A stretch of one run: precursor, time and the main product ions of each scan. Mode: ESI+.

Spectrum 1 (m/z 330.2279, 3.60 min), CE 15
Mz:147.0846 int:100
Mz:107.0515 int:76
Mz:227.0593 int:60
Mz:167.0614 int:58
Mz:302.0149 int:55
Mz:168.0943 int:46
Mz:234.8288 int:45
Mz:145.1021 int:43
Mz:210.0223 int:42
Mz:245.0827 int:41
Mz:157.0737 int:40
Mz:189.9502 int:40
Mz:160.0869 int:39
Mz:225.1151 int:39
Mz:143.9909 int:37
Mz:206.0695 int:36
Mz:138.9738 int:35
Mz:185.0424 int:35

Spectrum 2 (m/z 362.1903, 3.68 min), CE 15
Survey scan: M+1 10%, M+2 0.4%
Mz:362.1929 int:100
Mz:225.0681 int:96
Mz:161.0274 int:92
Mz:203.0234 int:83
Mz:297.1625 int:83
Mz:236.9467 int:75
Mz:305.8069 int:75
Mz:284.1950 int:69
Mz:126.9853 int:69
Mz:165.0754 int:62
Mz:226.8650 int:62
Mz:230.9996 int:62
Mz:115.0893 int:60
Mz:171.0015 int:60
Mz:261.8243 int:60
Mz:177.0239 int:58
Mz:127.0888 int:56
Mz:149.9771 int:56

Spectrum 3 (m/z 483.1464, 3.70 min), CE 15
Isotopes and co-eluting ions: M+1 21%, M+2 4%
Mz:307.1148 int:100
Mz:308.1175 int:15
Mz:289.1062 int:4

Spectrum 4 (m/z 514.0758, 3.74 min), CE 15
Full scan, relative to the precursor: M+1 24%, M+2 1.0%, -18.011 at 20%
Mz:337.2022 int:100
Mz:276.0498 int:97
Mz:338.0469 int:95
Mz:479.7469 int:64
Mz:294.0530 int:62
Mz:337.1461 int:62
Mz:231.1011 int:59
Mz:303.0340 int:54
Mz:100.9771 int:47
Mz:338.1662 int:47
Mz:360.1364 int:46
Mz:407.3683 int:46
Mz:500.5864 int:45
Mz:233.9948 int:44
Mz:293.0590 int:42
Mz:202.9320 int:42
Mz:216.9958 int:41
Mz:306.9546 int:41

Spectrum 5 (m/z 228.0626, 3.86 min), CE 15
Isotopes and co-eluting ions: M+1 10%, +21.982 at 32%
Mz:149.9062 int:100
Mz:167.0687 int:66
Mz:150.9165 int:64
Mz:169.0803 int:64
Mz:165.1252 int:58
Mz:167.0794 int:57
Mz:171.0000 int:56
Mz:166.0627 int:55
Mz:166.9358 int:47
Mz:129.0628 int:44
Mz:187.0042 int:44
Mz:173.0825 int:38
Mz:141.8475 int:36
Mz:144.9236 int:36
Mz:166.0799 int:36
Mz:165.9719 int:35
Mz:150.9082 int:33
Mz:119.0844 int:29

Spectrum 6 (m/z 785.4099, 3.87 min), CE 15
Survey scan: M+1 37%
Mz:785.4034 int:100
Mz:435.4806 int:34
Mz:486.5219 int:17
Mz:433.1896 int:15
Mz:480.9971 int:15
Mz:573.3333 int:15
Mz:185.0176 int:12
Mz:392.9760 int:11
Mz:580.9429 int:11
Mz:167.0036 int:11
Mz:584.8667 int:11
Mz:778.1130 int:11
Mz:354.6833 int:10
Mz:451.6915 int:10
Mz:478.0428 int:10
Mz:539.1581 int:10
Mz:552.9599 int:10
Mz:606.2772 int:10

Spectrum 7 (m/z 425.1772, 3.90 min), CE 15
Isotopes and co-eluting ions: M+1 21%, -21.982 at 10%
Mz:249.1459 int:100
Mz:425.1721 int:40
Mz:425.1830 int:24
Mz:165.0537 int:23
Mz:203.1058 int:20
Mz:308.1480 int:18
Mz:189.0914 int:17
Mz:380.9086 int:16
Mz:153.0562 int:16
Mz:249.1531 int:15
Mz:199.0244 int:15
Mz:191.0662 int:14
Mz:105.0719 int:14
Mz:166.0586 int:10
Mz:404.0577 int:10
Mz:191.1066 int:10
Mz:409.1820 int:10
Mz:147.0438 int:9

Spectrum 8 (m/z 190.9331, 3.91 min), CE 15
Mz:149.0633 int:100
Mz:110.0095 int:71
Mz:131.0887 int:63
Mz:123.0823 int:60
Mz:133.0679 int:60
Mz:106.0746 int:54
Mz:136.0744 int:54
Mz:138.0501 int:54
Mz:134.8487 int:51
Mz:167.0742 int:51
Mz:138.0675 int:49
Mz:107.0473 int:48
Mz:132.9022 int:46
Mz:172.0745 int:43
Mz:173.1297 int:40

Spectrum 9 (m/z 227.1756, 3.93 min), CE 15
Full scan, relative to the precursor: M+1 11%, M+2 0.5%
Mz:167.0741 int:100
Mz:149.9088 int:96
Mz:167.0688 int:72
Mz:140.9878 int:66
Mz:201.0327 int:50
Mz:166.0637 int:49
Mz:190.0280 int:49
Mz:130.8902 int:43
Mz:197.0685 int:43
Mz:186.1369 int:37
Mz:186.9571 int:35
Mz:167.9170 int:32
Mz:130.9093 int:30
Mz:165.0668 int:30
Mz:132.9035 int:29
Mz:137.9915 int:29
Mz:203.0412 int:29
Mz:130.0988 int:26

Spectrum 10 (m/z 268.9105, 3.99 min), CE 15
Mz:149.9070 int:100
Mz:210.8862 int:62
Mz:142.0757 int:60
Mz:191.1120 int:46
Mz:167.9168 int:43
Mz:132.9060 int:40
Mz:132.9026 int:38
Mz:172.0869 int:34
Mz:128.0649 int:33
Mz:169.0872 int:32
Mz:170.0878 int:29
Mz:166.9373 int:28
Mz:120.0791 int:26
Mz:143.0797 int:26
Mz:212.9448 int:26
Mz:145.0356 int:25
Mz:150.9161 int:25
Mz:148.9204 int:23

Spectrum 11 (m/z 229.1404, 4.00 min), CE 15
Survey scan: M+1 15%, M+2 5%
Mz:167.0733 int:100
Mz:166.0652 int:21
Mz:168.0767 int:11
Mz:118.0649 int:8
Mz:201.0351 int:7
Mz:194.0959 int:6
Mz:125.0162 int:6
Mz:202.0402 int:5
Mz:180.0791 int:5
Mz:132.9036 int:5
Mz:139.0535 int:4

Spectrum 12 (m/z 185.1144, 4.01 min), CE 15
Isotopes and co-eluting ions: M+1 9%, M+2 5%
Mz:132.0892 int:100
Mz:163.0419 int:98
Mz:126.9482 int:83
Mz:168.0697 int:67
Mz:146.0047 int:52
Mz:149.9042 int:50
Mz:145.0624 int:48
Mz:166.0645 int:45
Mz:126.0400 int:40
Mz:116.9308 int:38
Mz:181.0547 int:35

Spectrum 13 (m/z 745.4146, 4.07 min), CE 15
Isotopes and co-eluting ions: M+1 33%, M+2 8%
Mz:745.4191 int:100
Mz:649.6608 int:17
Mz:555.8976 int:12
Mz:646.2677 int:12
Mz:645.1207 int:11
Mz:280.1248 int:9
Mz:620.9766 int:9
Mz:600.4185 int:9
Mz:614.2383 int:8
Mz:309.0799 int:7
Mz:619.2219 int:7
Mz:358.8486 int:7
Mz:613.0818 int:7
Mz:655.1510 int:7
Mz:164.9225 int:6
Mz:461.1844 int:6
Mz:503.3209 int:6
Mz:609.8077 int:6

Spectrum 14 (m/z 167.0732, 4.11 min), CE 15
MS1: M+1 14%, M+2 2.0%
Mz:167.0733 int:100
Mz:140.0494 int:87
Mz:165.0674 int:51
Mz:164.0513 int:46
Mz:113.0397 int:43
Mz:100.1282 int:30
Mz:134.9436 int:29
Mz:153.0740 int:28
Mz:124.0541 int:26
Mz:142.0604 int:25

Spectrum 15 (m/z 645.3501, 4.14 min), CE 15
Mz:520.0419 int:100
Mz:625.3450 int:74
Mz:427.9733 int:63
Mz:605.0760 int:63
Mz:141.9732 int:51
Mz:435.0488 int:51
Mz:436.1793 int:49
Mz:457.1791 int:49
Mz:252.1535 int:45
Mz:515.7546 int:45
Mz:265.0135 int:44
Mz:374.0695 int:44
Mz:387.1619 int:44
Mz:472.1866 int:44
Mz:429.1512 int:40
Mz:237.9872 int:37
Mz:382.1855 int:34
Mz:285.0331 int:33

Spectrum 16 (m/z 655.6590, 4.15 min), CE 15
Mz:546.2670 int:100
Mz:468.0828 int:77
Mz:536.6117 int:74
Mz:615.9838 int:73
Mz:309.0827 int:64
Mz:602.6243 int:63
Mz:260.0435 int:60
Mz:246.0750 int:57
Mz:515.0314 int:56
Mz:632.2523 int:54
Mz:416.8118 int:53
Mz:460.9353 int:53
Mz:467.1548 int:53
Mz:564.7527 int:50
Mz:581.7765 int:50
Mz:645.9863 int:49
Mz:138.9660 int:47
Mz:439.0473 int:47

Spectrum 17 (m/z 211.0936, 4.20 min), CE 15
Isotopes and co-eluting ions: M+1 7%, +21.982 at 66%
Mz:153.0183 int:100
Mz:179.0720 int:64
Mz:166.0873 int:62
Mz:122.9661 int:60
Mz:172.9828 int:60
Mz:151.9102 int:51
Mz:189.0233 int:49
Mz:198.0587 int:49
Mz:178.0633 int:49
Mz:173.0305 int:47
Mz:130.9579 int:38
Mz:132.9030 int:34
Mz:154.0643 int:34
Mz:149.0704 int:32
Mz:129.0611 int:30

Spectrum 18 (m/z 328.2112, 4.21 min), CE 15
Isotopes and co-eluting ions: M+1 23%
Mz:209.8735 int:100
Mz:227.8832 int:71
Mz:250.8967 int:33
Mz:217.8391 int:28
Mz:227.0585 int:27
Mz:207.1057 int:25
Mz:245.8935 int:22
Mz:269.1943 int:20
Mz:191.0598 int:19
Mz:192.0686 int:19
Mz:211.8740 int:18
Mz:211.8673 int:18
Mz:105.0707 int:18
Mz:196.9609 int:17
Mz:209.0492 int:17
Mz:153.0212 int:15
Mz:314.1082 int:15
Mz:229.8860 int:15

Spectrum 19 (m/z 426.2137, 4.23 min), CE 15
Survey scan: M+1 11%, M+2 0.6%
Mz:426.2135 int:100
Mz:280.8826 int:1
Mz:188.0119 int:1
Mz:348.3989 int:1
Mz:264.1016 int:1
Mz:296.2509 int:1
Mz:147.8238 int:1
Mz:398.0499 int:1
Mz:337.0713 int:1
Mz:355.1118 int:1
Mz:362.8613 int:1
Mz:131.0874 int:1
Mz:103.9876 int:1
Mz:253.2930 int:1
Mz:244.7485 int:1
Mz:264.8035 int:1
Mz:268.1951 int:1
Mz:165.0932 int:1

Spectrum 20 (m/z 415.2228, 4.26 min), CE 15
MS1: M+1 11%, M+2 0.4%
Mz:277.1117 int:100
Mz:238.1143 int:79
Mz:139.9958 int:68
Mz:356.1215 int:67
Mz:181.0180 int:64
Mz:237.1141 int:58
Mz:143.0899 int:53
Mz:221.0838 int:53
Mz:116.0483 int:50
Mz:145.0995 int:50
Mz:324.1864 int:50
Mz:213.0052 int:47
Mz:291.7582 int:47
Mz:113.9786 int:46
Mz:147.0489 int:45
Mz:243.0953 int:45
Mz:111.0641 int:44
Mz:228.9949 int:44

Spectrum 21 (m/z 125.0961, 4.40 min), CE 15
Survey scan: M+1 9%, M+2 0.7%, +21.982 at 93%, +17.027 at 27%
Mz:103.5489 int:100

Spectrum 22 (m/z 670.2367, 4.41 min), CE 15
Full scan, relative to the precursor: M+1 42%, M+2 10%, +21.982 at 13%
Mz:332.8089 int:100
Mz:485.1447 int:66
Mz:430.0842 int:58
Mz:533.0624 int:58
Mz:281.0929 int:58
Mz:548.2066 int:55
Mz:406.1379 int:54
Mz:157.0050 int:52
Mz:259.0997 int:49
Mz:464.0612 int:49
Mz:472.9828 int:49
Mz:400.0520 int:48
Mz:399.1955 int:46
Mz:446.0591 int:45
Mz:305.1875 int:42
Mz:625.0688 int:42
Mz:285.0803 int:40
Mz:295.0972 int:40

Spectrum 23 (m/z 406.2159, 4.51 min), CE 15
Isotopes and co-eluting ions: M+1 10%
Mz:406.2168 int:100
Mz:233.1519 int:6
Mz:260.7579 int:3
Mz:321.9007 int:3
Mz:330.3306 int:2
Mz:219.0630 int:2
Mz:236.9837 int:2
Mz:200.9096 int:2
Mz:374.0261 int:2
Mz:160.1224 int:2
Mz:115.9886 int:2
Mz:264.7987 int:2
Mz:226.2887 int:2
Mz:392.2918 int:2
Mz:365.1866 int:2
Mz:318.8874 int:2
Mz:135.1606 int:2
Mz:347.2349 int:2

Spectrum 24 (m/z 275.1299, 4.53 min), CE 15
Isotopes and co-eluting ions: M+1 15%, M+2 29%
Mz:230.0728 int:100
Mz:167.0733 int:58
Mz:232.0700 int:34
Mz:231.0760 int:14
Mz:132.9025 int:9
Mz:201.0436 int:8
Mz:133.9139 int:6
Mz:167.9196 int:5
Mz:195.9065 int:5
Mz:194.0983 int:4
Mz:110.9997 int:4

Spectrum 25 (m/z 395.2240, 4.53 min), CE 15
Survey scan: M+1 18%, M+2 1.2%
Mz:221.1177 int:100
Mz:144.0649 int:72
Mz:105.0712 int:67
Mz:111.0445 int:64
Mz:205.0624 int:64
Mz:331.8508 int:62
Mz:170.1355 int:60
Mz:110.0720 int:58
Mz:269.1113 int:56
Mz:141.0181 int:53
Mz:369.1422 int:51
Mz:264.0447 int:50
Mz:269.1046 int:48
Mz:140.9879 int:48
Mz:169.0194 int:48
Mz:277.0607 int:48
Mz:192.1118 int:43
Mz:114.0342 int:42

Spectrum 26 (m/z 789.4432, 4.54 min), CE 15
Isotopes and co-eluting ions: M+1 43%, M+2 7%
Mz:269.1063 int:100
Mz:789.4497 int:82
Mz:445.1372 int:79
Mz:789.4315 int:35
Mz:446.1425 int:19
Mz:391.1268 int:19
Mz:391.1364 int:19
Mz:615.2594 int:17
Mz:554.2439 int:13
Mz:169.0547 int:12
Mz:251.0961 int:12
Mz:225.1175 int:12
Mz:214.9969 int:11
Mz:644.9542 int:11
Mz:287.1240 int:10
Mz:149.8582 int:10
Mz:493.1296 int:10
Mz:335.1278 int:9

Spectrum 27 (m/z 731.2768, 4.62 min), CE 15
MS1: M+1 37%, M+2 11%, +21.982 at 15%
Mz:626.7631 int:100
Mz:331.9305 int:95
Mz:414.9399 int:65
Mz:166.0139 int:51
Mz:574.6819 int:48
Mz:211.1317 int:45
Mz:456.1667 int:45
Mz:407.9944 int:43
Mz:179.0181 int:43
Mz:721.2385 int:42
Mz:459.1357 int:40
Mz:310.7853 int:40
Mz:264.0431 int:38
Mz:396.7137 int:38
Mz:275.1686 int:37
Mz:366.8585 int:35
Mz:417.8943 int:35
Mz:613.8405 int:35

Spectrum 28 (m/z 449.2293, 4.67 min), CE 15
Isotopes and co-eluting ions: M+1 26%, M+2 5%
Mz:449.2325 int:100
Mz:276.0071 int:95
Mz:244.1492 int:52
Mz:203.0712 int:52
Mz:275.1201 int:48
Mz:327.0094 int:44
Mz:137.0608 int:42
Mz:268.7426 int:41
Mz:274.1437 int:41
Mz:336.7351 int:34
Mz:184.1274 int:33
Mz:130.0889 int:32
Mz:282.0735 int:32
Mz:201.0796 int:31
Mz:409.1431 int:29
Mz:430.3290 int:29
Mz:142.0639 int:27
Mz:133.1059 int:26

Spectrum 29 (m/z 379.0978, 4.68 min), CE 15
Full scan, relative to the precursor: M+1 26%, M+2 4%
Mz:211.0564 int:100
Mz:346.3517 int:79
Mz:177.0225 int:67
Mz:239.1477 int:67
Mz:242.8588 int:65
Mz:273.8503 int:65
Mz:344.2575 int:65
Mz:110.9766 int:60
Mz:283.3458 int:60
Mz:311.1950 int:60
Mz:263.0462 int:58
Mz:341.9460 int:58
Mz:183.9971 int:56
Mz:323.9305 int:56
Mz:103.0346 int:53
Mz:171.9999 int:53
Mz:249.8525 int:53
Mz:298.9879 int:53

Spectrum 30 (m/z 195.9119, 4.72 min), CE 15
Mz:129.0784 int:100
Mz:113.9664 int:59
Mz:138.9620 int:58
Mz:162.0937 int:48
Mz:140.9799 int:36
Mz:179.0504 int:33
Mz:156.9707 int:29
Mz:160.1081 int:27
Mz:106.9475 int:26
Mz:180.9203 int:26
Mz:117.9354 int:25
Mz:143.1239 int:25

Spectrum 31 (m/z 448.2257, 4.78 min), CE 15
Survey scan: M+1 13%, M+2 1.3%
Mz:448.2244 int:100
Mz:296.9715 int:3
Mz:433.2270 int:2
Mz:363.0949 int:1
Mz:145.1020 int:1
Mz:427.3669 int:1
Mz:145.9728 int:1
Mz:314.8475 int:1
Mz:273.1469 int:1
Mz:435.4959 int:1
Mz:296.7902 int:1
Mz:334.9048 int:1
Mz:176.1529 int:1
Mz:264.9521 int:1
Mz:424.3859 int:1
Mz:145.0677 int:1
Mz:190.8061 int:1
Mz:428.9169 int:1

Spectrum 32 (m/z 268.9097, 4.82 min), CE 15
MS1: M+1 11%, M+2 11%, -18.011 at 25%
Mz:166.9319 int:100
Mz:132.9024 int:79
Mz:186.0192 int:46
Mz:150.9161 int:35
Mz:105.0703 int:34
Mz:231.0500 int:32
Mz:142.9314 int:27
Mz:145.9134 int:27
Mz:192.8750 int:26
Mz:162.9271 int:23
Mz:158.1008 int:21
Mz:168.9266 int:21
Mz:149.1729 int:20
Mz:232.9497 int:20
Mz:164.9250 int:18
Mz:167.0856 int:17
Mz:168.0389 int:17
Mz:180.0077 int:17

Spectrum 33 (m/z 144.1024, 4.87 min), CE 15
Mz:144.1005 int:100
Mz:115.0527 int:68
Mz:106.1919 int:40
Mz:129.0727 int:35

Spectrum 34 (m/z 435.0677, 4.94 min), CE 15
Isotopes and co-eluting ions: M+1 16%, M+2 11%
Mz:353.0965 int:100
Mz:435.0685 int:61
Mz:355.1108 int:30
Mz:339.0824 int:26
Mz:246.0514 int:23
Mz:317.0995 int:23
Mz:317.1054 int:21
Mz:279.0561 int:21
Mz:331.1207 int:21
Mz:323.0854 int:20
Mz:167.0739 int:18
Mz:165.0644 int:15
Mz:325.0606 int:15
Mz:338.0762 int:14
Mz:339.8596 int:14
Mz:204.0392 int:14
Mz:248.0644 int:13
Mz:212.0036 int:13

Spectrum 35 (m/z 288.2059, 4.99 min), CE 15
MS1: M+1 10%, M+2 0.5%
Mz:145.1051 int:100
Mz:288.2036 int:70
Mz:228.1301 int:53
Mz:211.1103 int:26
Mz:178.1316 int:25
Mz:198.1242 int:23
Mz:229.8728 int:22
Mz:133.0630 int:20
Mz:229.1282 int:20
Mz:231.0324 int:19
Mz:107.0876 int:18
Mz:187.8719 int:18
Mz:122.0375 int:18
Mz:146.1052 int:18
Mz:130.0811 int:17
Mz:213.8691 int:17
Mz:144.1012 int:17
Mz:225.0916 int:17

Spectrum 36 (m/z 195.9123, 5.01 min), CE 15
Mz:167.0714 int:100
Mz:171.0781 int:77
Mz:115.9654 int:71
Mz:132.0139 int:68
Mz:121.8403 int:61
Mz:137.0719 int:55
Mz:183.0643 int:52
Mz:114.9841 int:48
Mz:138.9863 int:48

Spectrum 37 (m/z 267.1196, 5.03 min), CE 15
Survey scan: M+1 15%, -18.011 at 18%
Mz:267.1158 int:100
Mz:247.8167 int:46
Mz:251.0578 int:43
Mz:267.1217 int:35
Mz:158.9036 int:33
Mz:253.9453 int:33
Mz:199.8121 int:31
Mz:132.9044 int:27
Mz:154.9896 int:27
Mz:150.9219 int:26
Mz:152.0492 int:26
Mz:153.9041 int:26
Mz:148.9417 int:25
Mz:166.9329 int:23
Mz:192.9106 int:23
Mz:128.8513 int:22
Mz:108.0014 int:21
Mz:147.0742 int:21

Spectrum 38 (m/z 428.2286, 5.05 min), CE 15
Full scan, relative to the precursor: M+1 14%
Mz:428.2296 int:100
Mz:255.1560 int:14
Mz:180.0988 int:8
Mz:181.1047 int:4
Mz:244.0460 int:4
Mz:178.9841 int:3
Mz:327.8007 int:3
Mz:139.0043 int:2
Mz:271.8464 int:2
Mz:410.0817 int:2
Mz:299.0526 int:2
Mz:327.1205 int:2
Mz:255.0936 int:2
Mz:238.0315 int:2
Mz:389.8152 int:2
Mz:383.8575 int:2
Mz:110.9535 int:2
Mz:326.7925 int:2

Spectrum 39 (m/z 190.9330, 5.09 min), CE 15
Mz:132.9039 int:100
Mz:133.0288 int:91
Mz:135.0465 int:89
Mz:120.0903 int:60
Mz:116.0478 int:52
Mz:132.0542 int:50
Mz:133.9741 int:39
Mz:121.1024 int:37
Mz:135.8944 int:31
Mz:136.9917 int:31
Mz:110.0702 int:29
Mz:135.0420 int:19

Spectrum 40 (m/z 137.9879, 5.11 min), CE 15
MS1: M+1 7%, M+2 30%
Mz:117.9341 int:100
Mz:129.8776 int:64
Mz:121.0266 int:52
Mz:113.1228 int:48
Mz:135.1378 int:40
Mz:105.1082 int:32
Mz:108.1287 int:32
Mz:103.9304 int:30
Mz:111.9492 int:28

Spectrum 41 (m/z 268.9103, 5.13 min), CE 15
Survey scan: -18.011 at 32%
Mz:210.8800 int:100
Mz:132.9062 int:88
Mz:190.9336 int:87
Mz:255.0983 int:72
Mz:167.0743 int:60
Mz:158.8905 int:52
Mz:234.2831 int:50
Mz:168.9206 int:45
Mz:165.9606 int:44
Mz:157.1019 int:43
Mz:258.0715 int:40
Mz:148.9235 int:38
Mz:133.0656 int:37
Mz:182.1145 int:35
Mz:167.9173 int:35
Mz:267.1514 int:33
Mz:182.9371 int:32
Mz:195.0958 int:32

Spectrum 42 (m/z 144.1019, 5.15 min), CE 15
Mz:115.0530 int:100
Mz:105.0701 int:76
Mz:144.1034 int:72
Mz:127.9065 int:59

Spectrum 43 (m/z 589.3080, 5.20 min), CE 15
Mz:589.3035 int:100
Mz:589.3159 int:53
Mz:377.0572 int:4
Mz:379.3823 int:3
Mz:576.6176 int:3
Mz:368.0230 int:3
Mz:334.0882 int:3
Mz:254.0360 int:3
Mz:420.7705 int:3
Mz:521.3190 int:3
Mz:239.9398 int:3
Mz:582.5036 int:3
Mz:574.7535 int:2
Mz:501.1583 int:2
Mz:394.8401 int:2
Mz:423.1776 int:2
Mz:508.6911 int:2
Mz:186.0871 int:2

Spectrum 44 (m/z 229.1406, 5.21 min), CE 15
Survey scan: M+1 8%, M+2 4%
Mz:167.0722 int:100
Mz:168.0775 int:16
Mz:132.9027 int:15
Mz:201.0338 int:14
Mz:202.0424 int:12
Mz:166.0634 int:10
Mz:150.9160 int:10
Mz:125.0149 int:9
Mz:130.9093 int:8
Mz:194.0958 int:6
Mz:192.0788 int:6
Mz:139.0535 int:5
Mz:128.0514 int:5
Mz:180.0827 int:5
Mz:193.0892 int:5
Mz:151.0890 int:4
Mz:150.9119 int:4
Mz:166.9145 int:4

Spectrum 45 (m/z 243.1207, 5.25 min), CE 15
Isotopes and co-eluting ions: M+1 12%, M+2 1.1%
Mz:132.1737 int:100
Mz:216.8631 int:82
Mz:215.0900 int:68
Mz:220.2067 int:64
Mz:136.1178 int:55
Mz:125.8656 int:53
Mz:199.0576 int:53
Mz:184.7747 int:50
Mz:150.8820 int:48
Mz:226.9943 int:43
Mz:220.2133 int:37
Mz:171.0231 int:37
Mz:228.1357 int:35
Mz:175.8248 int:33
Mz:218.1418 int:33
Mz:238.9464 int:33
Mz:138.0377 int:32
Mz:144.8675 int:32

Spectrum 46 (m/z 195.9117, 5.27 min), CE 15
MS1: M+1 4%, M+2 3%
Mz:163.0899 int:100
Mz:138.0683 int:57
Mz:140.9189 int:48
Mz:120.9510 int:46
Mz:116.9750 int:45
Mz:156.8897 int:39
Mz:168.9300 int:39
Mz:113.9637 int:36
Mz:118.9191 int:34
Mz:182.1072 int:34
Mz:151.0092 int:30
Mz:154.9067 int:27
Mz:181.0623 int:27

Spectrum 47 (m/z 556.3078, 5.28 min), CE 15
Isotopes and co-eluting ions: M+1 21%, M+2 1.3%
Mz:180.1019 int:100
Mz:430.2361 int:61
Mz:371.9305 int:59
Mz:319.0580 int:53
Mz:403.1883 int:51
Mz:349.1819 int:44
Mz:496.8569 int:41
Mz:350.1878 int:40
Mz:416.8588 int:40
Mz:274.1148 int:37
Mz:356.8108 int:35
Mz:131.0713 int:34
Mz:161.0616 int:32
Mz:360.1376 int:32
Mz:251.1819 int:31
Mz:187.0065 int:30
Mz:337.1778 int:30
Mz:377.7602 int:30

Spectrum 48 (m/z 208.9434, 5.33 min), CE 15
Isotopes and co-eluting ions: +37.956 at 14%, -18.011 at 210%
Mz:132.9049 int:100
Mz:149.9064 int:71
Mz:165.0708 int:69
Mz:167.9146 int:56
Mz:114.0541 int:55
Mz:120.9556 int:52
Mz:194.1093 int:48
Mz:151.8963 int:45
Mz:169.9042 int:37
Mz:168.9270 int:29
Mz:138.9634 int:28
Mz:198.0006 int:27
Mz:130.9062 int:26
Mz:131.0864 int:25
Mz:156.0912 int:25
Mz:121.0639 int:23
Mz:133.9039 int:21
Mz:208.9451 int:21

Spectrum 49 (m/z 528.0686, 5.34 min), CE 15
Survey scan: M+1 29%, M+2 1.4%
Mz:131.0845 int:100
Mz:279.2076 int:90
Mz:470.2444 int:87
Mz:417.0216 int:83
Mz:470.8846 int:81
Mz:354.1077 int:73
Mz:206.0283 int:69
Mz:338.9761 int:67
Mz:459.1359 int:67
Mz:467.9348 int:67
Mz:489.1462 int:67
Mz:243.9847 int:63
Mz:354.0421 int:63
Mz:431.7358 int:63
Mz:315.2283 int:62
Mz:229.1518 int:58
Mz:418.0102 int:58
Mz:142.9384 int:57

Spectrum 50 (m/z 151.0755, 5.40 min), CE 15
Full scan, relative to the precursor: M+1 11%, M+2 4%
Mz:123.0811 int:100
Mz:151.0794 int:100
Mz:107.0475 int:83
Mz:113.9645 int:43
Mz:121.0663 int:35

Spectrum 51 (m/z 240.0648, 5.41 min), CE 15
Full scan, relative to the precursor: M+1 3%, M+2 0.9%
Mz:170.0610 int:100
Mz:169.0777 int:62
Mz:116.0596 int:56
Mz:178.0798 int:54
Mz:142.0775 int:52
Mz:169.9342 int:52
Mz:161.0611 int:50
Mz:201.0571 int:46
Mz:109.0740 int:44
Mz:152.0662 int:44
Mz:141.0569 int:42
Mz:153.0264 int:42
Mz:154.9085 int:40
Mz:107.0857 int:38
Mz:139.8922 int:38
Mz:190.8457 int:36
Mz:113.9409 int:30
Mz:183.9310 int:30

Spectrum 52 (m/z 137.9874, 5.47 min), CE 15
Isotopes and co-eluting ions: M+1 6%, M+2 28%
Mz:115.0537 int:100
Mz:114.0481 int:33
Mz:100.9582 int:31
Mz:113.0360 int:31
Mz:117.0285 int:21

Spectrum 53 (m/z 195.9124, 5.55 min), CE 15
Mz:151.0480 int:100
Mz:104.0490 int:50
Mz:105.0553 int:43
Mz:155.9314 int:43
Mz:139.0368 int:34
Mz:107.0588 int:33
Mz:120.9412 int:22
Mz:152.0538 int:22
Mz:128.1554 int:17
Mz:149.9085 int:15
Mz:113.9652 int:14
Mz:116.0639 int:14
Mz:118.0542 int:13

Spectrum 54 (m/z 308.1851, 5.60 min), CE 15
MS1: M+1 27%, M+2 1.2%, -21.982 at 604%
Mz:209.8737 int:100
Mz:210.8769 int:34
Mz:227.8849 int:21
Mz:192.8698 int:11
Mz:250.9001 int:10
Mz:251.8987 int:9
Mz:207.8773 int:6
Mz:268.9148 int:6
Mz:145.0620 int:5
Mz:268.9078 int:4

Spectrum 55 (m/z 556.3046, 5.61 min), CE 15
Mz:383.1848 int:100
Mz:379.2452 int:34
Mz:305.1548 int:32
Mz:320.1255 int:32
Mz:305.1601 int:23
Mz:118.9699 int:17
Mz:457.2284 int:17
Mz:481.2655 int:17
Mz:376.1935 int:17
Mz:384.1864 int:17
Mz:456.0837 int:16
Mz:281.1869 int:15
Mz:345.1685 int:15
Mz:218.1130 int:14
Mz:275.0275 int:14
Mz:319.0992 int:14
Mz:344.7413 int:13
Mz:400.6980 int:13

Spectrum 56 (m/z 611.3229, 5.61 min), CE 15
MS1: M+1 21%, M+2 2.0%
Mz:611.3223 int:100
Mz:445.7943 int:7
Mz:435.1433 int:4
Mz:429.9064 int:3
Mz:591.7177 int:3
Mz:594.9077 int:3
Mz:287.0576 int:3
Mz:569.2417 int:3
Mz:418.1353 int:3
Mz:389.0309 int:3
Mz:539.1411 int:3
Mz:211.1294 int:3
Mz:231.0157 int:3
Mz:267.0687 int:3
Mz:364.7896 int:2
Mz:435.1942 int:2
Mz:562.7859 int:2
Mz:437.6834 int:2

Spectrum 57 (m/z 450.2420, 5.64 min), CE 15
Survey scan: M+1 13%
Mz:450.2419 int:100
Mz:277.1748 int:4
Mz:363.0302 int:3
Mz:275.1561 int:3
Mz:394.1600 int:2
Mz:444.4768 int:2
Mz:420.8329 int:2
Mz:413.4113 int:1
Mz:138.9170 int:1
Mz:275.1182 int:1
Mz:419.7413 int:1
Mz:314.0839 int:1
Mz:120.9111 int:1
Mz:230.1591 int:1
Mz:277.1843 int:1
Mz:331.3889 int:1
Mz:197.7762 int:1
Mz:232.7932 int:1

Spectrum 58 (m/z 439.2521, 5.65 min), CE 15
Mz:346.3995 int:100
Mz:221.0876 int:94
Mz:244.0929 int:87
Mz:305.7685 int:87
Mz:248.0356 int:84
Mz:158.0745 int:76
Mz:248.0506 int:65
Mz:159.9740 int:61
Mz:173.0471 int:60
Mz:187.0216 int:53
Mz:107.0882 int:48
Mz:284.8418 int:47
Mz:137.0967 int:47
Mz:184.9917 int:45
Mz:166.0517 int:44
Mz:396.2647 int:44
Mz:277.1522 int:39
Mz:378.7880 int:39

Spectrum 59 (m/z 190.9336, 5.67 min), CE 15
Mz:107.0492 int:100
Mz:105.0737 int:76
Mz:115.0561 int:73
Mz:130.0172 int:53
Mz:136.1200 int:47
Mz:130.9764 int:42

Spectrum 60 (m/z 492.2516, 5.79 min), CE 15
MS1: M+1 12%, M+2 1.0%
Mz:316.1193 int:100
Mz:492.2527 int:84
Mz:148.9914 int:27
Mz:317.1210 int:24
Mz:316.1304 int:22
Mz:202.0829 int:13
Mz:192.0232 int:9
Mz:404.1328 int:9
Mz:315.1135 int:9
Mz:344.1138 int:9
Mz:415.2421 int:8
Mz:109.9818 int:8
Mz:379.0681 int:7
Mz:393.7561 int:7
Mz:150.1299 int:7
Mz:204.1112 int:7
Mz:315.1459 int:6
Mz:189.1308 int:6

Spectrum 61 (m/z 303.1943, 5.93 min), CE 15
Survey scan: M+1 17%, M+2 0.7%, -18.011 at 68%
Mz:171.1167 int:100
Mz:147.1177 int:96
Mz:143.0840 int:88
Mz:131.0890 int:85
Mz:183.1161 int:81
Mz:105.0712 int:80
Mz:267.1728 int:77
Mz:131.0715 int:76
Mz:174.0942 int:75
Mz:246.0755 int:75
Mz:117.0695 int:70
Mz:209.1343 int:65
Mz:257.1902 int:63
Mz:129.0716 int:62
Mz:157.1003 int:62
Mz:169.1007 int:58
Mz:130.0672 int:57
Mz:144.0880 int:57

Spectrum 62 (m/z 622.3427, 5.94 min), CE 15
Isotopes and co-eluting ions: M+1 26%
Mz:393.2124 int:100
Mz:349.1820 int:79
Mz:481.2656 int:62
Mz:506.2070 int:41
Mz:199.1432 int:38
Mz:305.1539 int:37
Mz:437.2308 int:35
Mz:493.2096 int:33
Mz:525.2856 int:32
Mz:375.1783 int:31
Mz:437.2429 int:31
Mz:392.0493 int:29
Mz:481.2548 int:29
Mz:111.0457 int:26
Mz:449.2140 int:26
Mz:622.3466 int:25
Mz:287.1511 int:24
Mz:389.2302 int:23

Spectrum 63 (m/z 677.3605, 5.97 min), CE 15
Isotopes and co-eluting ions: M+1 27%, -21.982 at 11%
Mz:677.3610 int:100
Mz:411.8306 int:1
Mz:401.3513 int:1

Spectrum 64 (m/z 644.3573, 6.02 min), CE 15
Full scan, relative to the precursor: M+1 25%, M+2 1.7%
Mz:275.1243 int:100
Mz:276.1278 int:11
Mz:334.1952 int:10
Mz:437.2326 int:8
Mz:334.2023 int:8
Mz:443.2242 int:8
Mz:438.2407 int:6
Mz:335.1956 int:6
Mz:349.1794 int:6
Mz:472.1694 int:5
Mz:224.0498 int:5
Mz:569.3159 int:5
Mz:305.1573 int:4

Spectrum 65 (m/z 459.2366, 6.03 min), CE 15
Mz:459.2341 int:100
Mz:201.0550 int:66
Mz:152.1066 int:32
Mz:115.0560 int:26
Mz:282.1546 int:22
Mz:143.0476 int:17
Mz:131.0481 int:16
Mz:199.1474 int:14
Mz:192.1065 int:13
Mz:161.1319 int:12
Mz:152.0768 int:12
Mz:237.9941 int:12
Mz:360.2453 int:12
Mz:278.1761 int:11
Mz:221.9944 int:10
Mz:419.1349 int:10
Mz:211.1495 int:10
Mz:140.9539 int:10

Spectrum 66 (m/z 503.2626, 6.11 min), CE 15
Mz:503.2624 int:100
Mz:326.2027 int:6
Mz:453.7287 int:3
Mz:271.2119 int:2
Mz:229.1230 int:2
Mz:155.0851 int:2
Mz:331.1694 int:2
Mz:331.2232 int:2
Mz:453.2632 int:2
Mz:445.5289 int:2
Mz:244.0684 int:2
Mz:473.9023 int:2
Mz:285.0454 int:2
Mz:211.0233 int:2
Mz:313.2187 int:2
Mz:409.8199 int:2
Mz:357.8336 int:1
Mz:377.6870 int:1

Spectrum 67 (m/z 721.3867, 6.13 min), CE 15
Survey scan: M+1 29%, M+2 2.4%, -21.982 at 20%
Mz:721.3882 int:100
Mz:126.8621 int:2
Mz:585.2303 int:2
Mz:698.6989 int:2
Mz:161.0594 int:2
Mz:542.5176 int:1
Mz:557.7519 int:1
Mz:419.2310 int:1
Mz:523.9553 int:1
Mz:576.2781 int:1
Mz:715.7306 int:1
Mz:603.6375 int:1
Mz:173.0795 int:1
Mz:465.2255 int:1
Mz:662.1365 int:1
Mz:536.8438 int:1
Mz:537.8270 int:1
Mz:132.9864 int:1

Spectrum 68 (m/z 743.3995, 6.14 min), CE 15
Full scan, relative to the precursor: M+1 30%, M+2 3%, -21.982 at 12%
Mz:743.4005 int:100
Mz:700.3926 int:1
Mz:677.8857 int:1
Mz:670.6925 int:1
Mz:445.6976 int:1
Mz:642.9047 int:1

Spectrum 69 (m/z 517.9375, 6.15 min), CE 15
Mz:517.9375 int:100
Mz:345.0935 int:10
Mz:345.1010 int:4
Mz:481.2578 int:3
Mz:414.7084 int:3
Mz:330.0798 int:3
Mz:271.2036 int:2
Mz:316.1096 int:2
Mz:199.0866 int:2
Mz:312.0593 int:2
Mz:349.1849 int:2
Mz:502.1508 int:2
Mz:242.1044 int:1
Mz:500.2398 int:1
Mz:435.2218 int:1
Mz:296.1308 int:1
Mz:336.2679 int:1
Mz:484.9690 int:1

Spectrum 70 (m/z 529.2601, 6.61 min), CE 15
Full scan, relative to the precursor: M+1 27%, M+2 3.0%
Mz:355.1856 int:100
Mz:353.2287 int:72
Mz:312.0917 int:38
Mz:353.1993 int:32
Mz:529.2676 int:29
Mz:354.2350 int:26
Mz:247.1717 int:25
Mz:355.2538 int:25
Mz:353.2350 int:23
Mz:112.0791 int:22
Mz:281.7441 int:21
Mz:338.1576 int:20
Mz:262.1203 int:20
Mz:355.2837 int:19
Mz:318.1791 int:19
Mz:361.2359 int:17
Mz:123.1165 int:17
Mz:177.0952 int:16

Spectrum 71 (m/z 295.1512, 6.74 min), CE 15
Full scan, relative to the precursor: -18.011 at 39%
Mz:295.1501 int:100
Mz:107.0475 int:58
Mz:152.1561 int:50
Mz:107.1088 int:45
Mz:219.1380 int:43
Mz:185.9624 int:38
Mz:105.0694 int:38
Mz:273.8328 int:36
Mz:186.0993 int:34
Mz:159.0931 int:34
Mz:188.9666 int:34
Mz:193.7677 int:32
Mz:225.1160 int:32
Mz:281.1409 int:32
Mz:163.0785 int:31
Mz:286.3050 int:31
Mz:135.0114 int:30
Mz:234.0725 int:30

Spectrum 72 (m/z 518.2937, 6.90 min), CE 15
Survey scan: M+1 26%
Mz:345.2400 int:100
Mz:518.2925 int:58
Mz:342.2036 int:23
Mz:131.0507 int:14
Mz:346.2386 int:14
Mz:339.1972 int:11
Mz:151.0378 int:11
Mz:343.2080 int:10
Mz:197.0961 int:9
Mz:307.1879 int:8
Mz:430.6895 int:8
Mz:147.0821 int:7
Mz:361.0218 int:7
Mz:342.2616 int:6
Mz:259.1713 int:6
Mz:113.0795 int:6
Mz:303.1359 int:6
Mz:497.1871 int:6

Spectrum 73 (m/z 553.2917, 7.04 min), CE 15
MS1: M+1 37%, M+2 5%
Mz:553.2993 int:100
Mz:377.2294 int:74
Mz:512.2292 int:61
Mz:379.2834 int:50
Mz:511.2208 int:48
Mz:130.0902 int:46
Mz:379.2411 int:42
Mz:377.2711 int:30
Mz:454.2880 int:30
Mz:126.0248 int:28
Mz:389.7726 int:28
Mz:355.1785 int:26
Mz:280.7934 int:25
Mz:453.1787 int:25
Mz:512.2391 int:24
Mz:392.2592 int:24
Mz:108.0876 int:23
Mz:237.0409 int:23

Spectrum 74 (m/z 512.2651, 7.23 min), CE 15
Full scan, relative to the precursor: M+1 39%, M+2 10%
Mz:337.2336 int:100
Mz:338.2379 int:19
Mz:470.2870 int:4

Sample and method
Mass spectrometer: Waters SYNAPT G2-S
